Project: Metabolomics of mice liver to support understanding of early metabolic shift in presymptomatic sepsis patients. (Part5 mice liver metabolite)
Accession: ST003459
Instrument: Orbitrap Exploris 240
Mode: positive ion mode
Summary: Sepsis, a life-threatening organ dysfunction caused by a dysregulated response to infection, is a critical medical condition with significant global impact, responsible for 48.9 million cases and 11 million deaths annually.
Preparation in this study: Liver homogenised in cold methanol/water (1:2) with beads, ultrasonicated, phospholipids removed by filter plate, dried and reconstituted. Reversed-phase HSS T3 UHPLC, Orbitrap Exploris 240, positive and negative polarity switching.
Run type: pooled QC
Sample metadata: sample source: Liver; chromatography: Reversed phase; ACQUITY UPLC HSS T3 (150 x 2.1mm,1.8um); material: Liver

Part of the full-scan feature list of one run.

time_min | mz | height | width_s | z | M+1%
6.57 | 334.178 | 2.3e5 | 7 | - | -
6.57 | 575.323 | 2.3e5 | 4 | - | -
6.57 | 764.458 | 1.9e5 | 3 | - | -
6.58 | 578.359 | 1.3e6 | 3 | 2 | 70
6.58 | 620.338 | 1.0e6 | 3 | 1 | 32
6.58 | 282.142 | 6.4e5 | 5 | - | -
6.58 | 566.297 | 4.6e5 | 3 | 3 | 74
6.58 | 132.102 | 3.2e5 | 4 | - | -
6.58 | 332.218 | 2.5e5 | 3 | - | -
6.58 | 781.903 | 2.4e5 | 3 | - | -
6.58 | 620.840 | 2.3e5 | 3 | - | -
6.58 | 223.154 | 2.1e5 | 5 | - | -
6.59 | 472.325 | 9.3e5 | 3 | - | -
6.59 | 874.831 | 8.3e5 | 3 | - | -
6.59 | 371.235 | 6.5e5 | 3 | - | -
6.59 | 875.031 | 6.2e5 | 3 | - | -
6.59 | 260.161 | 6.2e5 | 5 | - | -
6.59 | 729.193 | 6.0e5 | 3 | 3 | 78
6.59 | 874.631 | 5.4e5 | 3 | - | -
6.59 | 688.695 | 4.8e5 | 3 | - | -
6.59 | 729.027 | 4.8e5 | 3 | 3 | 89
6.59 | 875.231 | 4.0e5 | 3 | - | -
6.59 | 875.431 | 3.3e5 | 3 | - | -
6.59 | 874.429 | 2.9e5 | 3 | - | -
6.59 | 769.266 | 2.8e5 | 3 | - | -
6.59 | 695.055 | 2.6e5 | 3 | - | -
6.59 | 336.226 | 2.4e5 | 3 | - | -
6.59 | 318.203 | 2.1e5 | 3 | - | -
6.59 | 775.409 | 1.8e5 | 4 | - | -
6.59 | 567.297 | 1.6e5 | 4 | - | -
6.60 | 796.799 | 1.1e6 | 3 | 1 | 33
6.60 | 797.200 | 1.0e6 | 3 | - | -
6.60 | 846.467 | 9.6e5 | 3 | 2 | 77
6.60 | 797.401 | 8.3e5 | 3 | - | -
6.60 | 302.207 | 7.7e5 | 3 | - | -
6.60 | 797.601 | 6.1e5 | 3 | - | -
6.60 | 796.599 | 6.0e5 | 3 | - | -
6.60 | 612.041 | 6.0e5 | 2 | 3 | 88
6.60 | 324.190 | 4.2e5 | 3 | - | -
6.60 | 514.371 | 3.8e5 | 3 | - | -
6.60 | 689.363 | 3.8e5 | 3 | - | -
6.60 | 664.335 | 3.1e5 | 3 | 2 | 46
6.60 | 822.612 | 2.8e5 | 3 | - | -
6.60 | 877.833 | 2.8e5 | 3 | - | -
6.60 | 616.343 | 2.7e5 | 5 | - | -
6.60 | 542.348 | 2.7e5 | 3 | - | -
6.60 | 511.793 | 2.7e5 | 3 | - | -
6.60 | 558.832 | 2.6e5 | 3 | - | -
6.60 | 489.774 | 2.5e5 | 3 | - | -
6.60 | 171.113 | 2.3e5 | 3 | - | -
6.60 | 731.363 | 2.0e5 | 5 | - | -
6.60 | 346.234 | 1.9e5 | 6 | - | -
6.61 | 336.192 | 1.3e6 | 3 | 1 | 16
6.61 | 368.161 | 1.2e6 | 3 | - | -
6.61 | 497.794 | 9.6e5 | 3 | 2 | 44
6.61 | 607.369 | 8.6e5 | 3 | 3 | 111
6.61 | 433.748 | 8.2e5 | 3 | 2 | 45
6.61 | 358.174 | 7.4e5 | 3 | - | -
6.61 | 331.989 | 7.1e5 | 3 | 3 | 65
6.61 | 524.004 | 6.4e5 | 3 | 3 | 99
6.61 | 296.158 | 6.3e5 | 3 | - | -
6.61 | 256.166 | 5.4e5 | 3 | - | -
6.61 | 490.287 | 4.4e5 | 3 | - | -
6.61 | 574.319 | 3.3e5 | 3 | - | -
6.61 | 497.480 | 2.8e5 | 3 | 2 | 70
6.61 | 503.262 | 2.6e5 | 3 | - | -
6.61 | 225.160 | 2.4e5 | 3 | - | -
6.61 | 742.550 | 2.2e5 | 3 | - | -
6.61 | 492.269 | 2.2e5 | 3 | - | -
6.61 | 247.144 | 2.1e5 | 3 | - | -
6.61 | 704.637 | 1.9e5 | 3 | - | -
6.61 | 786.002 | 1.7e5 | 3 | - | -
6.61 | 849.435 | 1.7e5 | 4 | - | -
6.61 | 328.211 | 1.5e5 | 5 | - | -
6.62 | 449.241 | 1.1e6 | 3 | - | -
6.62 | 449.040 | 1.0e6 | 3 | - | -
6.62 | 449.441 | 8.8e5 | 3 | - | -
6.62 | 373.281 | 8.1e5 | 3 | - | -
6.62 | 580.070 | 6.4e5 | 3 | - | -
6.62 | 413.756 | 5.2e5 | 3 | - | -
6.62 | 772.756 | 4.5e5 | 3 | 3 | 90
6.62 | 709.386 | 3.3e5 | 3 | - | -
6.62 | 510.783 | 2.7e5 | 3 | - | -
6.62 | 806.897 | 2.1e5 | 3 | - | -
6.62 | 187.097 | 2.0e5 | 5 | - | -
6.62 | 171.101 | 1.9e5 | 9 | - | -
6.62 | 153.091 | 1.2e5 | 7 | - | -
6.63 | 527.355 | 6.6e5 | 3 | - | -
6.63 | 579.819 | 6.2e5 | 3 | - | -
6.63 | 831.820 | 5.6e5 | 3 | - | -
6.63 | 623.842 | 5.2e5 | 4 | - | -
6.63 | 504.613 | 5.0e5 | 3 | 3 | 80
6.63 | 623.591 | 3.4e5 | 3 | 2 | 83
6.63 | 213.160 | 3.3e5 | 5 | - | -
6.63 | 756.419 | 2.7e5 | 3 | - | -
6.63 | 586.004 | 2.0e5 | 3 | 3 | 93
6.63 | 568.346 | 1.8e5 | 3 | - | -
6.65 | 377.146 | 1.2e6 | 3 | - | -
6.65 | 831.415 | 8.7e5 | 3 | - | -
6.65 | 831.617 | 8.0e5 | 3 | - | -
6.65 | 831.217 | 6.7e5 | 3 | - | -
6.65 | 399.128 | 5.6e5 | 3 | - | -
6.65 | 327.137 | 4.6e5 | 6 | - | -
6.65 | 799.803 | 4.5e5 | 3 | - | -
6.65 | 832.018 | 3.6e5 | 3 | - | -
6.65 | 334.223 | 3.2e5 | 2 | - | -
6.65 | 799.601 | 3.1e5 | 3 | 1 | 44
6.65 | 692.847 | 2.7e5 | 3 | - | -
6.65 | 509.285 | 2.5e5 | 3 | - | -
6.65 | 831.018 | 2.2e5 | 3 | - | -
6.65 | 624.344 | 1.9e5 | 4 | - | -
6.65 | 771.230 | 1.9e5 | 3 | - | -
6.65 | 453.756 | 1.3e5 | 3 | - | -
6.66 | 559.801 | 1.0e6 | 3 | 2 | 55
6.66 | 336.138 | 7.9e5 | 3 | - | -
6.66 | 596.329 | 5.1e5 | 3 | - | -
6.66 | 585.367 | 4.8e5 | 3 | - | -
6.66 | 800.003 | 4.2e5 | 5 | - | -
6.66 | 373.245 | 3.9e5 | 3 | - | -
6.66 | 867.034 | 3.8e5 | 3 | 2 | 98
6.66 | 675.387 | 3.8e5 | 3 | - | -
6.66 | 800.205 | 3.3e5 | 3 | - | -
6.66 | 708.740 | 3.0e5 | 3 | - | -
6.66 | 710.050 | 2.6e5 | 4 | 3 | 111
6.66 | 705.368 | 2.4e5 | 2 | - | -
6.66 | 350.206 | 2.1e5 | 4 | - | -
6.66 | 662.348 | 1.9e5 | 3 | - | -
6.66 | 570.792 | 1.7e5 | 3 | - | -
6.66 | 612.983 | 1.7e5 | 3 | - | -
6.66 | 571.003 | 1.6e5 | 3 | - | -
6.66 | 554.329 | 1.5e5 | 3 | - | -
6.67 | 604.985 | 1.2e6 | 3 | 3 | 125
6.67 | 338.205 | 1.0e6 | 5 | 1 | 18
6.67 | 203.139 | 7.9e5 | 3 | - | -
6.67 | 646.884 | 7.6e5 | 3 | - | -
6.67 | 225.121 | 5.1e5 | 3 | - | -
6.67 | 598.656 | 4.8e5 | 3 | 3 | 126
6.67 | 431.592 | 4.7e5 | 3 | - | -
6.67 | 676.360 | 4.6e5 | 3 | 3 | 101
6.67 | 545.772 | 4.6e5 | 3 | 2 | 46
6.67 | 899.465 | 4.0e5 | 3 | 2 | 75
6.67 | 670.357 | 3.3e5 | 4 | - | -
6.67 | 602.037 | 3.1e5 | 2 | - | -
6.67 | 450.237 | 3.0e5 | 3 | - | -
6.67 | 766.608 | 2.6e5 | 3 | - | -
6.67 | 706.374 | 2.1e5 | 4 | - | -
6.67 | 611.863 | 1.3e5 | 3 | - | -
6.68 | 741.384 | 1.1e6 | 4 | 3 | 109
6.68 | 477.618 | 9.2e5 | 3 | 3 | 82
6.68 | 639.401 | 8.8e5 | 3 | 2 | 94
6.68 | 577.280 | 7.9e5 | 3 | 2 | 69
6.68 | 474.246 | 6.1e5 | 3 | - | -
6.68 | 455.245 | 4.6e5 | 4 | - | -
6.68 | 534.311 | 4.2e5 | 3 | - | -
6.68 | 826.456 | 4.0e5 | 3 | - | -
6.68 | 601.356 | 3.6e5 | 3 | 2 | 90
6.68 | 755.389 | 3.1e5 | 3 | - | -
6.68 | 603.334 | 3.1e5 | 3 | - | -
6.68 | 658.335 | 2.1e5 | 3 | - | -
6.68 | 375.203 | 1.9e5 | 4 | - | -
6.68 | 179.064 | 1.6e5 | 176 | - | -
6.68 | 426.937 | 1.5e5 | 3 | - | -
6.69 | 811.745 | 1.3e6 | 3 | 3 | 93
6.69 | 703.905 | 1.2e6 | 3 | 2 | 76
6.69 | 565.304 | 9.7e5 | 3 | - | -
6.69 | 463.751 | 9.1e5 | 3 | 2 | 45
6.69 | 469.606 | 8.5e5 | 3 | 3 | 95
6.69 | 550.284 | 7.4e5 | 3 | - | -
6.69 | 452.044 | 7.1e5 | 3 | - | -
6.69 | 621.322 | 6.9e5 | 3 | - | -
6.69 | 451.843 | 5.9e5 | 3 | - | -
6.69 | 702.378 | 5.2e5 | 3 | 3 | 67
6.69 | 609.311 | 4.7e5 | 3 | - | -
6.69 | 452.244 | 4.0e5 | 3 | - | -
6.69 | 784.071 | 3.5e5 | 3 | 3 | 126
6.69 | 185.128 | 3.4e5 | 5 | - | -
6.69 | 807.424 | 3.4e5 | 3 | 2 | 50
6.69 | 157.133 | 3.3e5 | 4 | - | -
6.69 | 634.824 | 3.2e5 | 4 | - | -
6.69 | 199.180 | 2.7e5 | 21 | - | -
6.69 | 828.962 | 2.1e5 | 4 | - | -
6.69 | 789.408 | 1.9e5 | 3 | - | -
6.69 | 199.126 | 1.8e5 | 23 | - | -
6.69 | 592.314 | 1.7e5 | 4 | - | -
6.70 | 354.200 | 1.2e6 | 3 | - | -
6.70 | 582.810 | 9.3e5 | 3 | 2 | 37
6.70 | 582.559 | 8.4e5 | 3 | 2 | 81
6.70 | 375.130 | 7.7e5 | 3 | - | -
6.70 | 845.427 | 7.1e5 | 3 | 3 | 136
6.70 | 776.410 | 6.8e5 | 3 | 3 | 125
6.70 | 382.177 | 4.8e5 | 3 | - | -
6.70 | 674.051 | 4.5e5 | 3 | 3 | 93
6.70 | 397.112 | 4.5e5 | 3 | - | -
6.70 | 207.057 | 4.1e5 | 3 | - | -
6.70 | 609.991 | 3.9e5 | 3 | - | -
6.70 | 468.254 | 3.9e5 | 3 | - | -
6.70 | 634.574 | 3.7e5 | 3 | - | -
6.70 | 701.877 | 3.6e5 | 3 | 1 | 40
6.70 | 594.311 | 3.5e5 | 4 | 2 | 44
6.70 | 609.060 | 3.4e5 | 3 | 2 | 90
6.70 | 201.123 | 2.3e5 | 4 | - | -
6.70 | 805.460 | 2.2e5 | 3 | - | -
6.70 | 681.842 | 2.1e5 | 4 | - | -
6.70 | 754.410 | 1.8e5 | 3 | - | -
6.70 | 165.091 | 1.7e5 | 8 | - | -
6.71 | 554.811 | 1.1e6 | 4 | 2 | 66
6.71 | 481.295 | 1.1e6 | 3 | 2 | 58
6.71 | 670.851 | 1.1e6 | 3 | 2 | 69
6.71 | 643.355 | 8.4e5 | 3 | 2 | 71
6.71 | 605.336 | 5.9e5 | 3 | 2 | 77
6.71 | 703.429 | 4.3e5 | 3 | - | -
6.71 | 412.210 | 3.3e5 | 3 | - | -
6.71 | 562.648 | 2.5e5 | 4 | - | -
6.72 | 275.160 | 1.2e6 | 3 | - | -
6.72 | 237.123 | 8.2e5 | 2 | - | -
6.72 | 559.344 | 7.4e5 | 3 | 2 | 63
6.72 | 275.113 | 6.9e5 | 6 | - | -
6.72 | 295.114 | 6.4e5 | 3 | - | -
6.72 | 297.142 | 5.3e5 | 3 | - | -
6.72 | 536.799 | 4.4e5 | 3 | - | -
6.72 | 435.248 | 3.9e5 | 3 | - | -
6.72 | 723.804 | 3.9e5 | 2 | - | -
6.72 | 143.107 | 1.8e5 | 24 | - | -
6.73 | 407.265 | 5.2e5 | 3 | - | -
6.73 | 186.149 | 4.4e5 | 3 | - | -
6.73 | 694.361 | 2.9e5 | 2 | - | -
6.73 | 408.250 | 2.6e5 | 4 | - | -
6.73 | 730.574 | 2.5e5 | 3 | 3 | 70
6.73 | 490.793 | 2.3e5 | 5 | - | -
6.73 | 393.755 | 1.8e5 | 3 | - | -
6.73 | 769.065 | 1.6e5 | 3 | - | -
6.73 | 746.400 | 1.5e5 | 5 | - | -
6.74 | 525.298 | 1.4e6 | 3 | 2 | 61
6.74 | 261.145 | 1.0e6 | 3 | - | -
6.74 | 703.610 | 1.0e6 | 3 | 2 | 45
6.74 | 728.871 | 7.4e5 | 3 | 2 | 50
6.74 | 309.181 | 7.3e5 | 3 | - | -
6.74 | 703.358 | 6.4e5 | 3 | 2 | 128
6.74 | 755.897 | 5.4e5 | 3 | 2 | 65
6.74 | 937.476 | 5.4e5 | 3 | 3 | 181
6.74 | 357.215 | 4.6e5 | 3 | - | -
6.74 | 728.622 | 4.3e5 | 3 | 2 | 124
6.74 | 713.423 | 4.1e5 | 3 | - | -
6.74 | 971.159 | 3.7e5 | 3 | 3 | 153
6.74 | 730.405 | 3.6e5 | 3 | 2 | 49
6.74 | 315.105 | 3.4e5 | 5 | - | -
6.74 | 373.245 | 3.2e5 | 3 | - | -
6.74 | 306.191 | 3.1e5 | 3 | - | -
6.74 | 633.369 | 3.0e5 | 5 | - | -
6.74 | 610.325 | 2.5e5 | 5 | - | -
6.74 | 649.363 | 2.2e5 | 3 | - | -
6.74 | 551.318 | 1.5e5 | 3 | - | -
6.76 | 604.352 | 1.2e6 | 3 | 2 | 66
6.76 | 710.439 | 1.1e6 | 3 | 2 | 73
6.76 | 132.102 | 9.7e5 | 3 | - | -
6.76 | 566.810 | 8.0e5 | 3 | 2 | 64
6.76 | 473.961 | 5.7e5 | 3 | 3 | 80
6.76 | 340.260 | 5.1e5 | 3 | - | -
6.76 | 480.587 | 5.1e5 | 3 | 3 | 111
6.76 | 764.918 | 4.6e5 | 2 | - | -
6.76 | 245.150 | 4.5e5 | 3 | - | -
6.76 | 243.170 | 4.5e5 | 3 | - | -
6.76 | 529.280 | 4.5e5 | 5 | - | -
6.76 | 593.667 | 4.3e5 | 3 | 3 | 93
6.76 | 561.819 | 4.1e5 | 3 | 2 | 86
6.76 | 206.154 | 3.8e5 | 3 | - | -
6.76 | 588.995 | 3.4e5 | 3 | 3 | 123
6.76 | 403.237 | 3.2e5 | 3 | - | -
6.76 | 764.666 | 2.7e5 | 3 | 2 | 149
6.76 | 123.117 | 2.4e5 | 3 | - | -
6.76 | 302.149 | 1.8e5 | 3 | - | -
6.76 | 662.884 | 1.6e5 | 3 | - | -
6.76 | 764.437 | 1.5e5 | 3 | - | -
6.76 | 502.777 | 1.4e5 | 3 | - | -
6.76 | 402.200 | 1.2e5 | 4 | - | -
6.77 | 519.720 | 1.2e6 | 3 | 2 | 55
6.77 | 393.731 | 8.6e5 | 3 | 2 | 39
6.77 | 634.682 | 8.2e5 | 3 | 3 | 80
6.77 | 86.096 | 6.5e5 | 3 | - | -
6.77 | 490.289 | 3.1e5 | 3 | - | -
6.77 | 786.456 | 2.7e5 | 5 | - | -
6.77 | 190.086 | 2.0e5 | 12 | - | -
6.77 | 460.275 | 1.8e5 | 3 | - | -
6.77 | 709.385 | 1.6e5 | 5 | - | -
6.77 | 736.724 | 1.5e5 | 3 | - | -
6.77 | 166.086 | 1.5e5 | 3 | - | -
6.78 | 362.208 | 9.0e5 | 4 | - | -
6.78 | 660.886 | 6.9e5 | 3 | 2 | 46
6.78 | 303.132 | 6.6e5 | 3 | - | -
6.78 | 783.098 | 6.2e5 | 2 | - | -
6.78 | 782.954 | 5.4e5 | 3 | - | -
6.78 | 291.134 | 5.1e5 | 3 | - | -
6.78 | 472.783 | 5.0e5 | 3 | 2 | 51
6.78 | 800.095 | 4.8e5 | 3 | 3 | 81
6.78 | 309.145 | 4.7e5 | 3 | - | -
6.78 | 660.634 | 4.1e5 | 3 | - | -
6.78 | 233.102 | 3.8e5 | 4 | - | -
6.78 | 626.388 | 3.8e5 | 3 | - | -
6.78 | 310.150 | 3.1e5 | 5 | - | -
6.78 | 782.811 | 3.0e5 | 3 | - | -
6.78 | 435.272 | 2.6e5 | 5 | - | -
6.78 | 293.123 | 2.1e5 | 3 | - | -
6.78 | 571.796 | 2.0e5 | 3 | - | -
6.79 | 530.330 | 7.7e5 | 3 | - | -
6.79 | 193.143 | 4.1e5 | 6 | - | -
6.79 | 613.333 | 3.7e5 | 3 | - | -
6.79 | 796.436 | 2.8e5 | 5 | 3 | 98
6.79 | 676.756 | 2.4e5 | 3 | - | -
6.79 | 628.353 | 2.3e5 | 6 | - | -
6.79 | 492.291 | 2.1e5 | 3 | - | -
6.79 | 796.990 | 1.6e5 | 3 | - | -
6.80 | 306.145 | 1.3e6 | 3 | - | -
6.80 | 677.858 | 8.2e5 | 2 | 2 | 78
6.80 | 457.209 | 5.9e5 | 3 | - | -
6.80 | 435.228 | 5.8e5 | 3 | - | -
6.80 | 423.258 | 5.7e5 | 3 | - | -
6.80 | 640.327 | 5.1e5 | 3 | 2 | 56
6.80 | 328.127 | 4.6e5 | 3 | - | -
6.80 | 572.815 | 4.4e5 | 3 | 2 | 63
6.80 | 688.849 | 3.1e5 | 3 | - | -
6.80 | 577.641 | 2.6e5 | 3 | - | -
6.80 | 623.838 | 2.5e5 | 3 | - | -
6.80 | 215.125 | 2.2e5 | 7 | - | -
6.80 | 529.781 | 2.0e5 | 5 | - | -
6.80 | 117.091 | 2.0e5 | 9 | - | -
6.80 | 578.308 | 2.0e5 | 3 | - | -
6.80 | 88.022 | 1.8e5 | 5 | - | -
6.81 | 352.221 | 9.6e5 | 3 | - | -
6.81 | 643.661 | 7.0e5 | 3 | 3 | 125
6.81 | 835.453 | 3.1e5 | 3 | - | -
6.81 | 618.010 | 3.1e5 | 3 | - | -
6.81 | 199.144 | 3.1e5 | 3 | - | -
6.81 | 299.139 | 2.8e5 | 3 | - | -
6.81 | 835.286 | 2.7e5 | 3 | - | -
6.81 | 521.970 | 2.7e5 | 3 | - | -
6.81 | 716.390 | 2.4e5 | 5 | - | -
6.81 | 311.206 | 2.0e5 | 3 | - | -
6.81 | 213.160 | 1.8e5 | 3 | - | -
6.81 | 594.316 | 1.8e5 | 3 | - | -
6.81 | 716.102 | 1.6e5 | 3 | - | -
6.82 | 847.468 | 6.9e5 | 3 | 2 | 110
6.82 | 839.474 | 6.1e5 | 3 | 2 | 105
6.82 | 681.705 | 5.6e5 | 3 | 3 | 123
6.82 | 533.314 | 5.4e5 | 3 | 3 | 88
6.82 | 565.314 | 4.5e5 | 3 | 3 | 139
6.82 | 632.378 | 3.4e5 | 3 | - | -
6.82 | 792.292 | 3.2e5 | 3 | - | -
6.82 | 792.192 | 2.9e5 | 3 | - | -
6.82 | 316.692 | 2.7e5 | 3 | - | -
6.82 | 836.439 | 2.3e5 | 3 | - | -
6.82 | 488.308 | 2.1e5 | 3 | - | -
6.82 | 594.859 | 1.3e5 | 3 | - | -
6.83 | 495.821 | 1.1e6 | 3 | - | -
6.83 | 608.386 | 9.9e5 | 3 | - | -
6.83 | 696.796 | 9.1e5 | 3 | - | -
6.83 | 696.397 | 5.1e5 | 3 | 1 | 43
6.83 | 580.831 | 4.5e5 | 5 | - | -
6.83 | 652.011 | 3.3e5 | 3 | 3 | 104
6.83 | 338.205 | 3.2e5 | 7 | - | -
6.83 | 718.885 | 3.2e5 | 3 | - | -
6.83 | 673.791 | 3.0e5 | 3 | - | -
6.83 | 773.221 | 2.6e5 | 3 | - | -
6.83 | 673.992 | 2.5e5 | 3 | - | -
6.83 | 125.096 | 2.2e5 | 7 | - | -
6.83 | 644.689 | 1.8e5 | 3 | - | -
6.83 | 557.306 | 1.7e5 | 4 | - | -
6.83 | 871.244 | 1.4e5 | 3 | - | -
6.83 | 627.331 | 1.3e5 | 3 | - | -
6.83 | 653.968 | 1.2e5 | 3 | - | -
6.84 | 854.476 | 1.0e6 | 3 | 2 | 94
6.84 | 696.596 | 8.1e5 | 3 | - | -
6.84 | 569.986 | 7.4e5 | 3 | 3 | 105
6.84 | 188.128 | 6.9e5 | 3 | - | -
6.84 | 498.832 | 6.6e5 | 3 | 2 | 57
6.84 | 714.387 | 6.5e5 | 3 | 3 | 95
6.84 | 714.902 | 6.2e5 | 3 | 2 | 84
6.84 | 870.494 | 4.1e5 | 3 | - | -
6.84 | 580.665 | 4.1e5 | 3 | 3 | 86
6.84 | 441.250 | 3.7e5 | 3 | - | -
6.84 | 399.697 | 3.4e5 | 4 | 2 | 48
6.84 | 153.091 | 3.2e5 | 5 | - | -
6.84 | 697.196 | 3.0e5 | 3 | - | -
6.84 | 433.248 | 2.7e5 | 3 | - | -
6.84 | 865.968 | 2.6e5 | 3 | - | -
6.84 | 152.107 | 2.5e5 | 3 | - | -
6.84 | 107.085 | 2.2e5 | 4 | - | -
6.84 | 202.144 | 2.2e5 | 5 | - | -
6.84 | 803.587 | 2.1e5 | 4 | - | -
6.84 | 803.443 | 2.0e5 | 7 | - | -
6.84 | 758.920 | 1.7e5 | 7 | - | -
6.84 | 719.145 | 1.6e5 | 4 | - | -
6.86 | 290.150 | 1.3e6 | 3 | - | -
6.86 | 631.817 | 8.1e5 | 3 | - | -
6.86 | 387.260 | 4.5e5 | 3 | - | -
6.86 | 302.207 | 3.4e5 | 3 | - | -
6.86 | 232.154 | 2.8e5 | 3 | - | -
6.86 | 890.482 | 2.0e5 | 5 | - | -
6.86 | 211.133 | 1.6e5 | 19 | - | -
6.86 | 832.713 | 1.3e5 | 3 | - | -
6.87 | 226.141 | 9.1e5 | 4 | - | -
